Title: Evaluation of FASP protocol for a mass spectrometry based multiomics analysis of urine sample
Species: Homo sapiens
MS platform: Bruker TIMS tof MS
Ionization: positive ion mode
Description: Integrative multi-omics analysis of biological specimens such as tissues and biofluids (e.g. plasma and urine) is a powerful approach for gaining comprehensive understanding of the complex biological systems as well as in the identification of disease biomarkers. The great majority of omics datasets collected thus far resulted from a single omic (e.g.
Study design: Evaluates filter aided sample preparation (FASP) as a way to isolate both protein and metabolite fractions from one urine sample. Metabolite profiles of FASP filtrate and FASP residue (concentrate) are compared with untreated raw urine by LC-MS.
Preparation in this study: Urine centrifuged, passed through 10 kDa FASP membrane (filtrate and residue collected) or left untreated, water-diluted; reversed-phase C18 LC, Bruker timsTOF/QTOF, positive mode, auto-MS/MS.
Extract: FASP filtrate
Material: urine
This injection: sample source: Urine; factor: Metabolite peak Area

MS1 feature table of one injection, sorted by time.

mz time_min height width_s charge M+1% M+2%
327.100 8.11 1.8e3 9 - - -
90.053 8.11 1.7e3 7 - - -
271.023 8.11 1.7e3 7 - - -
329.119 8.12 5.5e3 7 - - -
523.247 8.12 4.6e3 10 1 41 21
347.165 8.12 4.4e3 9 1 19 -
231.060 8.12 2.9e3 8 - - -
432.342 8.12 2.7e3 5 - - -
481.332 8.12 1.9e3 7 - - -
398.144 8.12 1.8e3 6 - - -
192.071 8.13 5.4e3 7 - - -
254.136 8.13 2.9e3 6 - - -
305.182 8.13 2.8e3 6 1 23 -
599.393 8.13 2.3e3 5 1 28 -
233.089 8.13 2.0e3 7 - - -
293.142 8.14 6.5e3 7 - - -
447.191 8.14 3.2e3 5 1 25 -
297.086 8.14 3.0e3 4 - - -
455.149 8.14 2.7e3 9 1 37 -
192.099 8.14 2.0e3 7 - - -
69.032 8.14 1.9e3 7 - - -
130.048 8.15 6.2e3 9 - - -
147.074 8.15 6.1e3 7 - - -
129.064 8.15 5.8e3 8 - - -
387.157 8.15 5.6e3 7 - - -
209.078 8.15 4.9e3 8 - - -
385.108 8.15 4.3e3 8 - - -
207.099 8.15 3.9e3 10 - - -
46.065 8.15 3.2e3 10 - - -
426.200 8.15 2.1e3 6 - - -
249.109 8.16 4.6e3 7 1 21 -
162.089 8.16 4.2e3 7 - - -
358.254 8.16 4.1e3 8 1 28 -
171.136 8.16 4.1e3 9 - - -
189.146 8.16 2.3e3 7 - - -
483.141 8.17 8.9e3 7 1 17 -
285.129 8.17 5.9e3 7 1 18 -
369.147 8.17 5.3e3 7 - - -
475.241 8.17 4.9e3 6 1 28 -
229.140 8.17 3.8e3 6 - - -
153.125 8.17 3.4e3 8 - - -
306.260 8.17 2.9e3 6 1 26 -
450.225 8.17 2.8e3 5 1 32 -
329.155 8.17 2.7e3 8 - - -
337.085 8.17 2.2e3 9 - - -
473.193 8.17 2.1e3 8 - - -
281.143 8.18 3.8e3 7 - - -
91.053 8.18 2.8e3 10 - - -
381.113 8.18 2.7e3 12 1 32 -
444.180 8.18 1.8e3 8 - - -
266.099 8.19 9.3e3 7 1 16 -
193.083 8.19 4.2e3 7 - - -
163.073 8.19 3.4e3 7 - - -
235.055 8.19 2.5e3 7 - - -
305.109 8.19 2.0e3 6 - - -
413.210 8.19 1.9e3 6 - - -
151.073 8.20 3.5e3 8 - - -
242.135 8.20 2.7e3 7 1 27 -
391.095 8.20 2.1e3 8 - - -
115.037 8.20 2.0e3 7 - - -
197.126 8.21 2.9e3 7 - - -
290.115 8.21 2.3e3 6 - - -
401.136 8.21 1.7e3 6 - - -
179.115 8.21 1.7e3 7 - - -
513.130 8.22 7.1e3 8 - - -
213.157 8.22 5.1e3 6 - - -
249.120 8.22 5.1e3 3 - - -
134.094 8.22 4.9e3 7 - - -
508.174 8.22 4.3e3 8 - - -
308.148 8.22 3.4e3 7 - - -
123.042 8.22 2.4e3 8 - - -
225.120 8.22 2.0e3 8 - - -
205.083 8.23 5.8e3 8 - - -
407.128 8.23 2.3e3 8 1 31 -
399.123 8.23 2.3e3 8 1 20 -
481.125 8.23 2.2e3 8 - - -
303.192 8.23 4.7e3 6 1 22 -
223.093 8.23 3.4e3 7 - - -
285.181 8.23 2.6e3 6 - - -
395.128 8.23 2.1e3 9 1 29 -
505.234 8.23 1.8e3 5 - - -
359.126 8.23 1.7e3 9 - - -
425.138 8.24 5.0e3 10 1 29 -
322.197 8.24 2.9e3 6 - - -
257.186 8.24 2.2e3 5 - - -
505.204 8.24 2.1e3 8 - - -
183.099 8.24 2.0e3 10 - - -
416.310 8.25 9.1e3 5 1 36 -
61.039 8.25 7.5e3 38 - - -
301.114 8.25 6.2e3 6 1 24 -
349.084 8.25 5.8e3 7 1 20 -
385.142 8.25 3.8e3 8 - - -
443.149 8.25 3.8e3 8 - - -
345.113 8.25 3.0e3 7 - - -
187.130 8.25 2.8e3 7 - - -
510.160 8.25 2.0e3 8 - - -
351.245 8.26 4.0e3 5 2 42 -
221.077 8.26 2.5e3 8 - - -
681.508 8.27 4.8e3 5 1 20 -
331.249 8.27 3.9e3 4 2 35 -
